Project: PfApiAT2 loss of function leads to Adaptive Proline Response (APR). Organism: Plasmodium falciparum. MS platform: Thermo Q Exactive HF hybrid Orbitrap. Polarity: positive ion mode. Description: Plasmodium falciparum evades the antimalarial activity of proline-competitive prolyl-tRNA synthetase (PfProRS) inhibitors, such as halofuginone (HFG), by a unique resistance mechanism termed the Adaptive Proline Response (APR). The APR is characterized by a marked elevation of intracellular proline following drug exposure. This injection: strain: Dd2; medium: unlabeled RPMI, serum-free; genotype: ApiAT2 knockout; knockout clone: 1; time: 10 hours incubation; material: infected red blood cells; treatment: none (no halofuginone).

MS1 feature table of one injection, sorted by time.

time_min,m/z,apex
13.85,687.637,6.1e5
13.85,718.472,5.7e5
13.85,798.103,5.4e5
13.85,758.448,5.3e5
13.85,756.899,5.1e5
13.85,719.237,4.3e5
13.85,795.313,3.4e5
13.85,688.226,3.2e5
13.85,759.147,3.0e5
13.85,721.525,2.2e6
13.85,757.048,2.0e6
13.85,797.472,1.2e6
13.85,658.741,1.0e6
13.85,794.786,8.0e5
13.85,793.996,4.8e5
13.85,793.313,4.4e5
13.85,759.349,4.2e5
13.85,793.101,3.7e5
13.85,759.498,3.4e5
13.85,658.653,1.1e6
13.85,631.251,6.4e5
13.85,755.740,5.1e5
13.85,755.802,4.9e5
13.85,798.580,4.3e5
13.85,755.993,3.8e5
13.85,793.258,3.6e5
13.85,685.046,3.5e5
13.85,759.299,3.3e5
13.86,796.841,1.8e6
13.86,757.599,1.7e6
13.86,756.497,8.8e5
13.86,757.848,5.1e5
13.86,796.577,4.5e5
13.86,754.339,4.5e5
13.86,759.650,3.7e5
13.86,797.630,3.5e5
13.86,756.636,5.3e5
13.86,757.948,3.0e5
13.87,796.789,1.2e6
13.87,796.156,9.8e5
13.87,796.472,7.8e5
13.87,793.890,5.8e5
13.87,756.197,5.3e5
13.87,793.416,4.5e5
13.87,753.647,4.3e5
13.87,759.447,4.2e5
13.87,720.806,4.0e5
13.87,755.600,3.4e5
13.87,718.003,3.3e5
13.87,688.637,2.3e6
13.87,688.682,2.2e6
13.87,758.248,6.0e5
13.87,719.096,5.7e5
13.87,718.525,5.2e5
13.87,754.198,5.1e5
13.87,795.737,4.9e5
13.87,686.587,3.8e5
13.87,755.296,3.5e5
13.87,753.301,3.2e5
13.88,754.396,7.0e5
13.88,658.479,6.0e5
13.88,754.947,5.2e5
13.88,758.899,4.2e5
13.88,755.248,4.2e5
13.88,719.806,3.6e5
13.88,794.843,7.2e5
13.88,796.420,7.0e5
13.88,794.890,6.2e5
13.88,754.846,4.3e5
13.88,799.576,3.4e5
13.89,796.893,3.0e6
13.89,721.524,2.2e6
13.89,721.000,1.1e6
13.89,722.239,6.4e5
13.89,720.954,6.3e5
13.89,631.377,6.2e5
13.89,796.735,6.0e5
13.89,758.500,5.0e5
13.89,754.496,4.7e5
13.89,687.681,4.4e5
13.89,795.680,4.2e5
13.89,796.050,4.2e5
13.89,687.865,3.5e5
13.89,688.591,2.8e6
13.89,794.264,9.4e5
13.89,794.520,8.0e5
13.89,754.997,7.1e5
13.89,686.450,6.9e5
13.89,797.578,6.1e5
13.89,688.273,4.8e5
13.89,752.795,4.5e5
13.89,721.094,2.1e6
13.89,756.647,7.0e5
13.89,687.815,5.7e5
13.89,759.148,5.2e5
13.89,657.913,4.9e5
13.89,717.949,3.8e5
13.89,631.419,3.5e5
13.90,756.447,1.2e6
13.90,688.319,7.8e5
13.90,719.188,6.2e5
13.90,719.044,5.0e5
13.90,796.681,5.0e5
13.90,758.148,4.6e5
13.90,797.736,4.4e5
13.90,795.785,3.5e5
13.90,687.626,3.3e5
13.90,719.567,3.0e5
13.90,757.098,2.8e6
13.90,797.368,2.6e6
13.90,797.525,1.0e6
13.90,794.680,5.3e5
13.90,757.800,5.0e5
13.90,792.308,3.8e5
13.90,688.000,3.6e5
13.90,793.047,3.1e5
13.91,658.523,8.8e5
13.91,720.523,7.6e5
13.91,794.210,6.5e5
13.91,720.336,6.3e5
13.91,794.574,4.4e5
13.91,719.757,3.7e5
13.91,656.869,3.6e5
13.91,722.476,7.0e5
13.91,687.773,6.7e5
13.91,688.820,6.4e5
13.91,794.627,5.7e5
13.91,796.527,5.7e5
13.91,753.147,3.3e5
13.91,757.748,3.0e5
13.91,718.617,3.0e5
13.92,721.621,1.2e6
13.92,658.785,8.4e5
13.92,796.053,6.1e5
13.92,758.399,5.5e5
13.92,798.050,3.8e5
13.92,754.697,3.4e5
13.92,758.198,3.0e5
13.92,688.454,2.1e6
13.92,721.047,1.7e6
13.92,794.469,7.9e5
13.92,794.316,5.8e5
13.92,658.870,5.0e5
13.92,755.451,4.9e5
13.92,798.155,4.1e5
13.93,756.546,9.8e5
13.93,756.348,7.2e5
13.93,798.472,5.7e5
13.93,688.908,5.4e5
13.93,793.785,5.4e5
13.93,718.475,5.2e5
13.93,799.422,4.6e5
13.93,631.335,4.3e5
13.93,717.901,3.7e5
13.93,765.552,3.6e5
13.93,758.098,3.3e5
13.93,792.416,3.2e5
13.93,792.893,2.9e5
13.93,688.408,1.9e6
13.93,755.149,1.0e6
13.93,631.210,7.0e5
13.93,631.251,6.2e5
13.93,758.448,5.0e5
13.93,759.701,4.3e5
13.93,752.747,3.4e5
13.93,719.856,3.2e5
13.93,793.159,5.9e5
13.93,720.426,5.7e5
13.93,631.166,5.3e5
13.93,795.102,4.1e5
13.93,753.546,4.1e5
13.94,754.343,6.3e5
13.94,754.446,5.3e5
13.94,687.728,4.6e5
13.94,796.630,3.8e5
13.94,795.159,3.7e5
13.94,796.575,5.6e5
13.94,722.381,5.3e5
13.95,658.610,1.2e6
13.95,797.473,1.0e6
13.95,796.262,9.4e5
13.95,719.189,9.1e5
13.95,720.572,8.7e5
13.95,798.418,5.7e5
13.95,756.800,5.5e5
13.95,722.332,5.3e5
13.95,756.681,5.3e5
13.95,793.310,5.0e5
13.95,758.748,4.2e5
13.95,799.314,4.0e5
13.95,795.999,5.7e5
13.95,755.347,5.7e5
13.95,798.686,5.1e5
13.95,719.231,4.4e5
13.95,754.296,4.1e5
13.95,795.574,3.9e5
13.95,686.499,3.2e5
13.95,756.745,3.1e5
13.96,721.524,1.5e6
13.96,794.419,9.1e5
